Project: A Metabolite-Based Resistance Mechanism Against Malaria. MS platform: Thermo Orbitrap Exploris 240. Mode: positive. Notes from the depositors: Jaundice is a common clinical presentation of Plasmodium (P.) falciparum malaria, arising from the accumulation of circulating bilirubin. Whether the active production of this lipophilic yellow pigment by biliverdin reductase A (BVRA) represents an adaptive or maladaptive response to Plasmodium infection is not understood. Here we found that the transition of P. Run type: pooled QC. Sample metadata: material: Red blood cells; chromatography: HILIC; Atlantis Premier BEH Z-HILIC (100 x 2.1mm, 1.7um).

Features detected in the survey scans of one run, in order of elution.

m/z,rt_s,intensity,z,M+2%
85.076,3,3.5e5,-,-
393.338,10,1.1e5,1,-
287.154,39,8.4e4,-,-
680.479,43,6.6e5,1,10
628.193,43,2.5e5,1,34
702.212,43,1.8e5,1,-
707.490,43,1.7e5,-,-
750.405,43,1.7e5,1,43
721.505,43,1.6e5,1,-
403.232,44,6.2e5,1,-
448.290,44,5.1e5,1,-
663.452,44,3.8e5,1,-
554.175,44,3.4e5,1,-
425.214,44,2.8e5,-,-
659.480,44,2.7e5,2,-
615.454,44,2.6e5,2,-
637.467,44,2.4e5,2,-
557.412,44,1.7e5,2,-
549.415,44,1.6e5,2,-
441.188,44,1.5e5,-,-
667.478,44,1.4e5,2,-
406.279,44,1.4e5,-,-
527.402,44,1.3e5,2,-
463.130,44,1.2e5,-,-
371.100,44,1.0e5,-,-
480.156,44,8.4e4,-,-
769.545,44,7.5e4,2,-
364.341,45,4.5e5,1,-
593.441,45,2.3e5,2,-
530.346,45,2.3e5,-,-
422.383,45,2.3e5,-,-
703.506,45,2.3e5,2,-
502.315,45,2.1e5,-,-
524.360,45,2.0e5,2,-
623.451,45,1.9e5,2,-
571.428,45,1.8e5,2,-
579.425,45,1.8e5,2,-
601.438,45,1.7e5,2,-
681.494,45,1.7e5,2,-
452.394,45,1.6e5,-,-
645.464,45,1.6e5,2,-
406.243,45,1.4e5,-,-
725.519,45,1.4e5,2,-
306.300,45,1.3e5,-,-
747.532,45,1.2e5,-,-
535.399,45,1.2e5,-,-
513.386,45,1.2e5,2,-
420.331,45,1.2e5,-,-
614.482,45,9.8e4,-,-
463.342,45,9.8e4,-,-
540.446,45,9.7e4,-,-
491.373,45,9.6e4,-,-
689.491,45,8.9e4,2,-
267.171,45,8.2e4,-,-
380.336,46,6.6e5,1,-
319.284,46,4.9e5,-,-
378.211,46,4.6e5,-,-
438.378,46,4.6e5,1,-
292.175,46,4.4e5,-,-
355.281,46,4.2e5,-,-
424.362,46,4.0e5,1,-
371.255,46,3.8e5,-,-
485.268,46,3.5e5,-,-
512.414,46,3.5e5,-,-
308.279,46,3.3e5,-,-
468.388,46,3.1e5,1,-
377.325,46,3.0e5,-,-
532.383,46,2.7e5,-,-
556.441,46,2.6e5,1,-
408.367,46,2.5e5,-,-
322.295,46,2.5e5,-,-
151.096,46,2.5e5,-,-
348.310,46,2.3e5,-,-
600.467,46,2.1e5,-,-
400.305,46,2.1e5,-,-
502.347,46,2.0e5,2,-
305.268,46,1.9e5,-,-
364.196,46,1.9e5,-,-
291.252,46,1.9e5,-,-
488.357,46,1.9e5,-,-
356.279,46,1.8e5,-,-
480.334,46,1.8e5,2,-
576.409,46,1.8e5,-,-
352.305,46,1.8e5,-,-
644.493,46,1.7e5,-,-
366.320,46,1.6e5,-,-
570.456,46,1.6e5,-,-
325.200,46,1.6e5,-,-
620.435,46,1.5e5,-,-
364.305,46,1.4e5,-,-
363.310,46,1.4e5,-,-
546.373,46,1.3e5,2,-
688.518,46,1.3e5,-,-
329.005,46,1.2e5,-,-
493.352,46,1.1e5,-,-
358.294,46,1.1e5,-,-
392.336,46,1.1e5,-,-
328.248,46,1.1e5,-,-
732.545,46,1.1e5,-,-
484.347,46,1.0e5,-,-
418.243,46,1.0e5,-,-
568.386,46,9.9e4,-,-
354.336,46,9.8e4,-,-
298.273,46,9.5e4,-,-
708.490,46,9.4e4,-,-
483.408,46,9.2e4,-,-
301.154,46,8.4e4,-,-
384.310,46,8.4e4,-,-
658.509,46,8.1e4,-,-
433.199,46,7.6e4,-,-
766.529,46,7.4e4,-,-
410.347,46,7.3e4,-,-
320.206,46,7.2e4,-,-
281.138,47,5.9e5,1,-
488.300,47,5.6e5,1,-
209.190,47,5.2e5,-,-
135.117,47,4.0e5,-,-
119.083,47,3.5e5,-,-
500.378,47,3.3e5,1,-
441.207,47,3.2e5,-,-
457.237,47,3.2e5,-,-
368.263,47,3.1e5,-,-
353.208,47,3.0e5,-,-
119.085,47,2.9e5,-,-
337.234,47,2.8e5,-,-
295.117,47,2.2e5,-,-
397.200,47,1.8e5,-,-
426.305,47,1.8e5,-,-
330.263,47,1.8e5,-,-
404.336,47,1.7e5,-,-
499.260,47,1.6e5,-,-
135.078,47,1.5e5,-,-
279.195,47,1.5e5,-,-
390.211,47,1.5e5,-,-
479.162,47,1.3e5,-,-
514.315,47,1.3e5,-,-
285.205,47,1.2e5,-,-
291.195,47,1.1e5,-,-
321.205,47,1.1e5,-,-
485.244,47,1.1e5,-,-
295.226,47,1.1e5,-,-
121.101,47,1.0e5,-,-
313.237,47,1.0e5,-,-
440.211,47,1.0e5,-,-
255.195,47,1.0e5,-,-
258.206,47,9.6e4,-,-
697.451,47,9.4e4,-,-
435.212,47,9.3e4,-,-
309.205,47,9.1e4,-,-
311.221,47,8.4e4,-,-
502.279,47,8.2e4,-,-
305.210,47,8.1e4,-,-
389.170,47,7.9e4,-,-
269.211,47,7.7e4,-,-
661.155,47,7.3e4,-,-
442.337,48,6.1e5,1,48
294.227,48,5.9e5,-,-
404.206,48,4.7e5,1,-
254.102,48,4.1e5,-,-
277.200,48,3.1e5,-,-
387.179,48,3.0e5,-,-
171.138,48,2.7e5,-,-
331.128,48,2.5e5,-,-
276.216,48,2.1e5,-,-
178.086,48,2.0e5,-,-
208.096,48,1.7e5,-,-
195.138,48,1.7e5,-,-
446.252,48,1.7e5,-,-
547.218,48,1.6e5,-,-
382.279,48,1.6e5,-,-
267.195,48,1.6e5,-,-
276.144,48,1.6e5,-,-
302.232,48,1.5e5,-,-
135.080,48,1.4e5,-,-
277.179,48,1.4e5,-,-
253.216,48,1.3e5,-,-
225.184,48,1.3e5,-,-
300.216,48,1.2e5,-,-
629.173,48,1.2e5,-,-
269.174,48,1.1e5,-,-
172.169,48,1.1e5,-,-
158.154,48,1.0e5,-,-
283.190,48,1.0e5,-,-
235.169,48,9.5e4,-,-
328.211,48,9.4e4,-,-
267.159,48,9.1e4,-,-
281.211,48,9.1e4,-,-
295.190,48,9.0e4,-,-
296.258,48,8.8e4,-,-
293.210,48,8.8e4,-,-
241.179,48,8.3e4,-,-
293.174,48,7.9e4,-,-
386.253,48,7.1e4,-,-
269.128,49,5.0e5,1,-
293.195,49,4.5e5,-,-
310.222,49,3.2e5,-,-
279.180,49,2.8e5,-,-
625.177,49,2.5e5,1,53
255.112,49,2.3e5,-,-
338.253,49,2.1e5,-,-
